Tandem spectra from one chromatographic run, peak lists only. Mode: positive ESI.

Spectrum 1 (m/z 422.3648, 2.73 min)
239.1693   85 / 276.2035   36 / 285.0091   18 / 329.3926   18 / 353.1107   30 / 361.3766   18 / 362.4355   15 / 374.4237   63 / 375.3788   25 / 376.2236   55 / 402.4935   79 / 403.4261   100 / 405.4474   61 / 406.2484   16

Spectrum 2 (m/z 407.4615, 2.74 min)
360.4156   100 / 361.4087   29

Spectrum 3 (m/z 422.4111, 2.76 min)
149.0318   43 / 239.2015   60 / 240.1372   18 / 355.2511   22 / 362.2129   31 / 363.0829   17 / 374.4286   43 / 376.4072   71 / 377.2825   52 / 402.7458   50 / 403.4191   53 / 404.2627   31 / 405.3577   100 / 420.4694   57

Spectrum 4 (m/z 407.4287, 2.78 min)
360.4121   100 / 362.4037   3

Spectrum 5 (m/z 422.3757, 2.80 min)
107.0772   26 / 223.2339   27 / 239.1888   48 / 240.3033   27 / 353.2905   23 / 360.2403   30 / 374.3699   66 / 375.1739   42 / 376.4194   68 / 377.2957   37 / 402.4529   28 / 403.4503   100 / 405.2420   66 / 420.4073   98

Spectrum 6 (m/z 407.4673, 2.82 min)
360.4289   100 / 361.4467   26

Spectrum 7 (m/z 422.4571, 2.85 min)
149.0603   21 / 239.1617   78 / 285.1103   17 / 353.2794   17 / 361.3498   12 / 363.3592   19 / 376.3886   38 / 377.3977   21 / 381.7405   12 / 387.3989   16 / 404.6677   22 / 405.4161   50 / 412.1320   17 / 420.4643   100

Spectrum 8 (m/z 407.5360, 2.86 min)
360.4121   100 / 361.4050   25 / 362.4029   4

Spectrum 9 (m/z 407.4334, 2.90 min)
360.3744   100 / 361.3768   26 / 362.4409   4

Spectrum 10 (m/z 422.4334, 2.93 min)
151.0911   19 / 223.2438   20 / 239.2619   100 / 240.1758   16 / 361.3171   22 / 362.1624   36 / 363.3303   22 / 376.3666   58 / 381.1597   19 / 386.8793   17 / 402.4359   29 / 403.4749   92 / 405.4025   42 / 420.3835   86

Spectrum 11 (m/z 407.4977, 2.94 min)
360.4019   100 / 361.4320   27

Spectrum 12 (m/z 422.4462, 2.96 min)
223.0679   39 / 227.2371   19 / 239.1229   69 / 285.1318   46 / 360.4261   15 / 363.2834   16 / 374.2997   35 / 375.3037   41 / 376.3814   57 / 402.3836   50 / 403.4524   100 / 404.4555   49 / 405.3772   49 / 420.3651   78

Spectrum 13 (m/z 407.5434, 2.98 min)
360.4395   100 / 361.4619   23 / 362.4129   3

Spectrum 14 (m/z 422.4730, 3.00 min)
223.2556   45 / 239.2298   100 / 332.4106   42 / 356.3721   19 / 363.3281   19 / 374.4569   48 / 375.4358   27 / 376.3944   58 / 377.2215   59 / 403.2354   55 / 404.2559   34 / 405.3478   58 / 419.8666   17 / 420.5108   66

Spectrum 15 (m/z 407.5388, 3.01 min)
210.1983   17 / 244.0662   20 / 271.1907   19 / 349.3191   19 / 363.4193   100 / 365.3324   21 / 390.7703   28

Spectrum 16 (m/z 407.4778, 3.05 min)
360.3738   100 / 361.4378   24 / 362.4152   3

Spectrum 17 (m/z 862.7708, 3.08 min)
843.8897   4 / 845.6013   100 / 846.7929   9

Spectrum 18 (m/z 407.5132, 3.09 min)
360.3948   100 / 361.4179   26 / 362.5015   4

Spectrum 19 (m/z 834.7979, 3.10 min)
453.6745   3 / 815.7580   4 / 817.6104   100 / 818.7729   13

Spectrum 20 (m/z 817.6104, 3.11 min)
397.4494   34 / 425.4471   100

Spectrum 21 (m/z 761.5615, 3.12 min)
267.1513   2 / 285.3585   3 / 393.1398   3 / 421.3612   4 / 453.5286   100 / 481.6769   4

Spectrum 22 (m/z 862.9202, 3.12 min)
425.5055   11 / 843.8794   5 / 845.6354   100 / 846.8099   19

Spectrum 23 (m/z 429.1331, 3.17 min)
341.1187   100 / 342.1391   30 / 343.2401   6 / 358.9267   55 / 360.0804   11

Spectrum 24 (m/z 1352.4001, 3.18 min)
281.1123   32 / 325.1181   13 / 341.1405   26 / 342.0921   6 / 355.1826   92 / 356.1431   28 / 357.1345   12 / 358.8483   12 / 429.1347   100 / 430.1683   33 / 431.0978   14 / 503.2062   44 / 504.2592   16 / 1350.4764   10

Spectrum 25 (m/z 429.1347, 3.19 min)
341.0510   100 / 342.0702   26 / 343.1181   6 / 358.3326   7 / 358.9790   33 / 359.9224   8

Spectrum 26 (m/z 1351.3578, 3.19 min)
281.0488   30 / 282.1450   8 / 298.9656   6 / 325.1558   13 / 341.0747   31 / 355.1061   96 / 356.1468   24 / 358.7108   11 / 429.1080   100 / 430.1036   23 / 431.2865   9 / 503.1318   39 / 504.0826   12 / 576.9167   7

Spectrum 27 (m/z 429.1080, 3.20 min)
341.0654   100 / 342.2891   22 / 343.2659   6 / 358.8240   37 / 359.8745   8 / 361.0272   2

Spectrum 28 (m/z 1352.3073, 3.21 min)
281.0894   29 / 325.1063   14 / 341.0718   26 / 342.0771   7 / 355.1624   91 / 356.1074   29 / 357.1215   10 / 358.8387   6 / 429.1497   100 / 430.0871   34 / 431.0883   15 / 503.1416   42 / 504.1495   17 / 1350.2874   7

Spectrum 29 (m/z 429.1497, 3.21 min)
341.0858   100 / 342.0981   22 / 343.1807   7 / 358.8115   43 / 359.8467   8 / 360.8181   2

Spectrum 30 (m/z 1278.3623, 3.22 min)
281.1495   40 / 282.1186   10 / 325.0964   12 / 341.1265   26 / 355.1575   100 / 356.1315   27 / 357.1343   11 / 429.1320   97 / 430.0798   30 / 431.1257   13 / 503.1360   49 / 504.0765   20 / 505.0437   7 / 1259.1174   8

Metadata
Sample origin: Halalkaliarchaeum desulfuricum
Acquired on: LTQ XL
Run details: setting: hypersaline lake isolate; material: archaeal biomass lipid extract
Study: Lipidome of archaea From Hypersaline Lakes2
